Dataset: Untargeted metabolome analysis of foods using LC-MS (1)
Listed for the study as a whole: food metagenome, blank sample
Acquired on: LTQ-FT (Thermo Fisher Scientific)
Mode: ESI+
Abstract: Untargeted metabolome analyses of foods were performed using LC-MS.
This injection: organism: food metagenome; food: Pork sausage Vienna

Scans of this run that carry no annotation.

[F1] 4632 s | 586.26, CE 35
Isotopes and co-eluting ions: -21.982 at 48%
• 570.345	1.00
• 567.340	0.98
• 568.316	0.28
• 571.344	0.21
• 404.290	0.10
• 550.269	0.09
• 403.271	0.07
• 525.369	0.07
• 569.398	0.06
• 555.428	0.04

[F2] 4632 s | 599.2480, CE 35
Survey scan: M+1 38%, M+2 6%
• 464.247	1.00
• 571.323	0.52
• 581.410	0.37
• 557.304	0.17
• 555.387	0.08
• 570.514	0.07
• 418.215	0.07
• 476.386	0.07
• 580.296	0.07
• 553.397	0.06

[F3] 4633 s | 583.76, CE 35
• 565.316	1.00
• 568.289	0.92
• 566.353	0.40
• 569.306	0.35
• 402.303	0.16
• 548.339	0.11
• 523.394	0.06
• 549.302	0.04
• 524.411	0.04
• 415.308	0.03

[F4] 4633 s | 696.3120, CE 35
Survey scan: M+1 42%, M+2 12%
• 583.404	1.00
• 677.603	0.07
• 664.119	0.04
• 658.385	0.04
• 597.564	0.03
• 678.426	0.03

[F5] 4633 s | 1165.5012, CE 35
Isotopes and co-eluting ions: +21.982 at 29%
• 583.408	1.00
• 565.414	0.17
• 568.361	0.05
• 553.479	0.04
• 508.202	0.03
• 448.469	0.03
• 523.263	0.03

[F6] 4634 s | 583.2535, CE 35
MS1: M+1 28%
• 565.298	1.00
• 568.331	1.00
• 402.286	0.18
• 569.410	0.17
• 566.324	0.12
• 548.307	0.10
• 523.334	0.08
• 547.471	0.03
• 553.395	0.03
• 415.127	0.03

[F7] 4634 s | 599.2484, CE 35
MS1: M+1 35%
• 464.250	1.00
• 571.307	0.60
• 581.344	0.36
• 557.376	0.20
• 448.321	0.13
• 580.545	0.12
• 555.368	0.11
• 553.434	0.07
• 584.363	0.07
• 476.217	0.06

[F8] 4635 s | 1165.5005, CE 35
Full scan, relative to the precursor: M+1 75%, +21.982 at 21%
• 583.392	1.00
• 565.341	0.19
• 523.405	0.14
• 568.349	0.08
• 346.667	0.04
• 508.325	0.04
• 553.281	0.03
• 566.238	0.02

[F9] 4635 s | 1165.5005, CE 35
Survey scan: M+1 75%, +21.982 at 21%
• 583.361	1.00
• 584.449	0.27
• 565.283	0.18
• 523.377	0.07
• 568.365	0.06
• 566.476	0.06
• 509.297	0.03
• 553.564	0.03
• 550.513	0.03
• 552.815	0.02

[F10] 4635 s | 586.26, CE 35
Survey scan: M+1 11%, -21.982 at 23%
• 567.362	1.00
• 570.319	0.85
• 568.332	0.27
• 571.325	0.13
• 550.350	0.10
• 404.265	0.10
• 569.386	0.09
• 403.331	0.07
• 525.437	0.06
• 549.270	0.03

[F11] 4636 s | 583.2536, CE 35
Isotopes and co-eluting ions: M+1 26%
• 565.290	1.00
• 568.310	0.84
• 569.351	0.18
• 402.324	0.14
• 566.310	0.13
• 548.395	0.10
• 523.427	0.09
• 547.583	0.04
• 352.358	0.03
• 510.327	0.03

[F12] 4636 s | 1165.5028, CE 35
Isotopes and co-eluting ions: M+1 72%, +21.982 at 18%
• 583.394	1.00
• 565.324	0.21
• 568.385	0.07
• 553.334	0.04
• 494.538	0.04
• 523.401	0.03
• 522.376	0.02

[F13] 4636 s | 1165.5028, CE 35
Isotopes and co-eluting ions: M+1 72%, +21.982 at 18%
• 583.333	1.00
• 565.363	0.14
• 584.350	0.12
• 553.358	0.08
• 523.385	0.05
• 568.343	0.05
• 509.366	0.03
• 566.378	0.02
• 508.545	0.02

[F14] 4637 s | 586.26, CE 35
• 570.288	1.00
• 567.357	0.91
• 568.361	0.29
• 571.402	0.16
• 550.329	0.10
• 404.294	0.08
• 525.364	0.06
• 403.294	0.05
• 549.307	0.04
• 402.382	0.03

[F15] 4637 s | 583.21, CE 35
• 565.360	1.00
• 568.317	0.87
• 402.288	0.15
• 569.396	0.14
• 548.363	0.11
• 566.375	0.11
• 523.366	0.08
• 547.497	0.03
• 510.369	0.03
• 522.337	0.02

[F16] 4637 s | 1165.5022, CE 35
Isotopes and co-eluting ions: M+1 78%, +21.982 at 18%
• 583.338	1.00
• 565.295	0.14
• 584.350	0.08
• 553.358	0.07
• 568.406	0.06
• 523.313	0.05
• 566.431	0.02
• 508.408	0.02

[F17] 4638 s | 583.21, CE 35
• 565.343	1.00
• 568.293	0.84
• 402.260	0.14
• 569.375	0.13
• 566.294	0.13
• 523.369	0.07
• 548.324	0.07
• 547.626	0.03
• 539.406	0.02
• 415.311	0.02

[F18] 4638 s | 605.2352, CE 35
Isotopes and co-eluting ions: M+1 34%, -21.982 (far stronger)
• 561.363	1.00
• 588.367	0.60
• 562.402	0.45
• 589.408	0.25
• 587.317	0.17
• 590.283	0.11
• 546.466	0.11
• 544.414	0.11
• 563.307	0.10
• 543.423	0.07

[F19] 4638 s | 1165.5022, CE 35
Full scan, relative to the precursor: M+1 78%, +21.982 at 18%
• 583.454	1.00
• 584.335	0.74
• 585.283	0.19
• 566.263	0.09
• 565.347	0.08
• 553.866	0.07
• 567.486	0.05
• 523.401	0.04
• 554.609	0.04
• 511.483	0.03

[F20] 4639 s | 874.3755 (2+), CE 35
• 837.946	1.00
• 1165.074	0.77
• 757.434	0.55
• 801.555	0.43
• 856.649	0.35
• 800.516	0.34
• 649.113	0.33
• 715.744	0.32
• 857.302	0.30
• 537.969	0.29

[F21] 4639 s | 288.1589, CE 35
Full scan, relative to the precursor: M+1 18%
• 134.939	1.00
• 202.977	0.44
• 160.971	0.25
• 85.996	0.18
• 135.959	0.15
• 204.094	0.13
• 174.941	0.10
• 162.050	0.07
• 112.020	0.04
• 131.014	0.03

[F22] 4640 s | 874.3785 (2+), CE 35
• 381.468	1.00
• 582.794	0.64
• 645.090	0.63
• 615.353	0.51
• 1734.793	0.37
• 797.158	0.33
• 758.838	0.27
• 403.289	0.26
• 830.490	0.25
• 876.309	0.24

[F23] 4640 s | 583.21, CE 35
• 565.324	1.00
• 568.324	0.83
• 402.220	0.15
• 548.395	0.11
• 566.374	0.11
• 569.347	0.10
• 523.395	0.08
• 547.467	0.02
• 553.283	0.02
• 510.459	0.02

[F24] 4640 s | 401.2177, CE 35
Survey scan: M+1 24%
• 288.239	1.00
• 341.327	0.20
• 383.301	0.11
• 114.087	0.08
• 386.234	0.07
• 374.225	0.07
• 384.219	0.06
• 342.263	0.04
• 387.340	0.03
• 381.982	0.03

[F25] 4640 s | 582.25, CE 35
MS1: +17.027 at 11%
• 568.335	1.00
• 565.292	0.27
• 402.280	0.12
• 523.337	0.09
• 553.323	0.06
• 510.385	0.03
• 566.378	0.03
• 522.231	0.03
• 547.385	0.02
• 495.388	0.02

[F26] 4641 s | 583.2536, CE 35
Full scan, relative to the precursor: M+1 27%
• 565.339	1.00
• 568.343	0.91
• 566.325	0.59
• 569.316	0.37
• 402.244	0.18
• 548.263	0.12
• 567.623	0.08
• 523.381	0.06
• 549.367	0.05
• 403.353	0.04

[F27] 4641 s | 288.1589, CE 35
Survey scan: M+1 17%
• 134.940	1.00
• 203.011	0.36
• 160.961	0.27
• 85.927	0.21
• 135.992	0.17
• 204.116	0.10
• 174.973	0.10
• 144.901	0.06
• 111.980	0.05
• 161.988	0.04

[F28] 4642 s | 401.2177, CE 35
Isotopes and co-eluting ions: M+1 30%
• 288.195	1.00
• 341.146	0.09
• 383.135	0.06
• 114.035	0.04
• 386.250	0.04

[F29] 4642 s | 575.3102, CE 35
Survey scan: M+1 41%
• 288.278	1.00
• 556.434	0.05
• 557.344	0.03
• 220.780	0.03
• 414.936	0.02
• 510.533	0.02

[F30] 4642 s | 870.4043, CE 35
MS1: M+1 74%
• 666.451	1.00
• 824.320	0.84
• 834.466	0.75
• 655.392	0.55
• 407.334	0.48
• 493.289	0.21
• 833.470	0.17

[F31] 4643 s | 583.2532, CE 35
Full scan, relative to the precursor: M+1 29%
• 568.272	1.00
• 565.377	0.99
• 566.339	0.53
• 569.353	0.36
• 402.304	0.17
• 548.258	0.10
• 523.350	0.07
• 549.317	0.05
• 403.413	0.05
• 524.400	0.04

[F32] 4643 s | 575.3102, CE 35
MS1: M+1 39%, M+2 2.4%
• 288.189	1.00
• 556.575	0.02
• 557.449	0.02

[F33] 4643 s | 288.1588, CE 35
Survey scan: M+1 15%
• 134.980	1.00
• 202.995	0.32
• 161.051	0.25
• 85.957	0.17
• 135.989	0.15
• 174.991	0.06
• 204.112	0.05
• 162.085	0.05
• 270.180	0.05
• 144.972	0.04

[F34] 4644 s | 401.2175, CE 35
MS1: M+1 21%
• 288.281	1.00
• 401.217	0.05
• 114.058	0.05
• 341.239	0.04

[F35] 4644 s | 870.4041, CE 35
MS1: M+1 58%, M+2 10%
• 813.739	1.00
• 842.740	0.68
• 841.183	0.58
• 477.473	0.55
• 810.307	0.55
• 452.385	0.53
• 851.467	0.51
• 595.555	0.44
• 666.510	0.36
• 852.704	0.32

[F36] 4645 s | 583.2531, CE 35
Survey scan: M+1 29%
• 565.357	1.00
• 568.288	0.98
• 566.339	0.53
• 569.337	0.40
• 402.277	0.18
• 548.271	0.10
• 523.344	0.10
• 403.350	0.06
• 570.453	0.05
• 524.427	0.04

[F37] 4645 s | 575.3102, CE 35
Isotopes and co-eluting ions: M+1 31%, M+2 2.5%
• 288.214	1.00

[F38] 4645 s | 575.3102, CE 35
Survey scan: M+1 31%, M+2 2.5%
• 288.218	1.00
• 289.273	0.18
• 566.638	0.06
• 567.565	0.03

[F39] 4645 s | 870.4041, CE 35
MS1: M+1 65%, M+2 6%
• 809.835	1.00
• 852.367	0.72
• 595.037	0.71
• 827.048	0.52
• 726.812	0.45
• 725.550	0.39
• 824.180	0.34
• 593.539	0.29
• 276.698	0.29
• 531.841	0.23

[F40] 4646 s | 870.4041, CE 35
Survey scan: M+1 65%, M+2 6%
• 840.799	1.00
• 852.894	0.71
• 615.527	0.34
• 853.840	0.33
• 601.612	0.27
• 661.407	0.24
• 836.533	0.23
• 382.280	0.12
• 262.829	0.07

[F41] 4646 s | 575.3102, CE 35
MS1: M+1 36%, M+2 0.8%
• 288.207	1.00
• 289.179	0.12
• 567.263	0.02

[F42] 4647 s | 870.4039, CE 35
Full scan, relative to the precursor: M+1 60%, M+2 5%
• 834.073	1.00
• 728.712	0.82
• 853.000	0.82
• 752.789	0.77
• 679.386	0.68
• 615.594	0.68
• 709.180	0.66
• 457.450	0.59
• 625.728	0.56
• 835.181	0.50

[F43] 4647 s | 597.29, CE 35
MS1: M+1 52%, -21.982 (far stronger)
• 310.149	1.00
• 579.457	0.11
• 297.311	0.09
• 568.366	0.08
• 311.279	0.06
• 583.220	0.04
• 416.166	0.04
• 553.258	0.04
• 529.029	0.04
• 539.263	0.03

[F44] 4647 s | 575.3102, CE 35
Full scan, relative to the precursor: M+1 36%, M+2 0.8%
• 289.153	1.00
• 288.237	0.86
• 290.259	0.38
• 567.388	0.11
• 464.337	0.08
• 558.915	0.04
• 528.764	0.03

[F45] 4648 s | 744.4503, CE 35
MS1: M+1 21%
• 727.234	1.00
• 683.373	0.05
• 623.381	0.03
• 269.123	0.03
• 507.184	0.03
• 441.342	0.03
• 639.396	0.03
• 631.178	0.02
• 221.141	0.02
• 707.206	0.02

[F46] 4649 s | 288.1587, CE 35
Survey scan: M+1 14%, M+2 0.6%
• 134.932	1.00
• 203.028	0.39
• 161.069	0.26
• 85.998	0.22
• 174.927	0.13
• 270.244	0.07
• 166.132	0.06
• 111.948	0.05
• 97.993	0.04
• 145.001	0.04

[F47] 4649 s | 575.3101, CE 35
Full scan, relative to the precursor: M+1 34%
• 288.202	1.00
• 289.205	0.30
• 567.070	0.03

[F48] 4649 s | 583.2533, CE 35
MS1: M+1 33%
• 569.288	1.00
• 566.344	0.99
• 567.359	0.32
• 570.360	0.22
• 403.351	0.15
• 549.297	0.11
• 524.406	0.07
• 402.276	0.05
• 525.249	0.04
• 554.415	0.03

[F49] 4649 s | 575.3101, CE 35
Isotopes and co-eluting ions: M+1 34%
• 289.216	1.00
• 288.182	0.92
• 290.196	0.37
• 567.362	0.11
• 503.056	0.10
• 430.747	0.07
• 559.379	0.07
• 568.042	0.06
• 558.488	0.06
• 511.838	0.04

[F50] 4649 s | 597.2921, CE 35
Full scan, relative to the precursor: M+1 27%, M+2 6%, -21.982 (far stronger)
• 310.140	1.00
• 579.434	0.06
• 553.345	0.04
• 568.404	0.03
• 580.394	0.03
• 297.084	0.03
• 535.348	0.02
• 311.240	0.02
• 569.323	0.02

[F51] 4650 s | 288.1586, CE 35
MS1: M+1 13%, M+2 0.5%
• 135.013	1.00
• 203.029	0.34
• 161.064	0.25
• 86.031	0.15
• 175.081	0.09
• 111.843	0.04
• 270.299	0.03
• 131.004	0.03
• 152.010	0.03
• 137.926	0.03

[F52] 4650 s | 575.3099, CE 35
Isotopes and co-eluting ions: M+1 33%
• 289.181	1.00
• 288.180	0.62
• 290.216	0.51
• 559.146	0.03
• 567.991	0.03
• 567.257	0.02
• 539.483	0.02
• 560.005	0.02
• 558.455	0.02

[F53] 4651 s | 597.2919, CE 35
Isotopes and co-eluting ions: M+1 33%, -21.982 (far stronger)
• 310.216	1.00
• 568.497	0.02
• 564.566	0.02
• 297.064	0.02
• 578.551	0.02

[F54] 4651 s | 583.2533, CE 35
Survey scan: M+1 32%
• 566.349	1.00
• 569.330	0.98
• 567.378	0.33
• 570.350	0.26
• 403.284	0.14
• 549.404	0.10
• 524.318	0.09
• 568.388	0.08
• 402.264	0.04
• 550.384	0.04

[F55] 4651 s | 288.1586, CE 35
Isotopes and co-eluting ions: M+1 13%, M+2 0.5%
• 135.970	1.00
• 134.963	0.84
• 203.992	0.44
• 137.026	0.38
• 162.035	0.34
• 85.994	0.26
• 205.121	0.21
• 161.013	0.21
• 163.124	0.15
• 203.070	0.14

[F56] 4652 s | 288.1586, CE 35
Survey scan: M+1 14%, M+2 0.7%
• 134.928	1.00
• 203.061	0.27
• 160.961	0.25
• 85.966	0.15
• 175.132	0.09
• 111.904	0.04
• 186.924	0.04
• 138.048	0.04
• 145.083	0.03
• 117.029	0.03

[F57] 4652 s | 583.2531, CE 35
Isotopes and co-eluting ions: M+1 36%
• 566.355	1.00
• 569.361	0.95
• 567.378	0.37
• 570.357	0.23
• 403.325	0.13
• 549.306	0.09
• 568.468	0.08
• 524.377	0.07
• 402.305	0.05
• 550.305	0.04

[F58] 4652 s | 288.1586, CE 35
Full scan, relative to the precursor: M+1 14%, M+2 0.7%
• 135.962	1.00
• 134.960	0.96
• 204.011	0.38
• 136.950	0.27
• 161.986	0.22
• 85.963	0.22
• 204.991	0.22
• 203.133	0.19
• 161.030	0.17
• 86.968	0.12

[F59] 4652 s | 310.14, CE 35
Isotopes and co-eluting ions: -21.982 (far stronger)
• 291.091	1.00
• 293.335	0.66
• 300.676	0.56
• 212.109	0.49
• 268.834	0.30
• 251.127	0.30
• 266.989	0.27
• 151.066	0.24
• 235.270	0.22
• 263.126	0.19

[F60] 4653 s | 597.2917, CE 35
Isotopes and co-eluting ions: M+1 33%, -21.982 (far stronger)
• 310.158	1.00
• 311.252	0.64
• 579.738	0.10
• 297.254	0.08
• 580.555	0.07
• 571.400	0.06
• 581.452	0.04
• 554.367	0.04
• 570.378	0.03
• 390.431	0.03
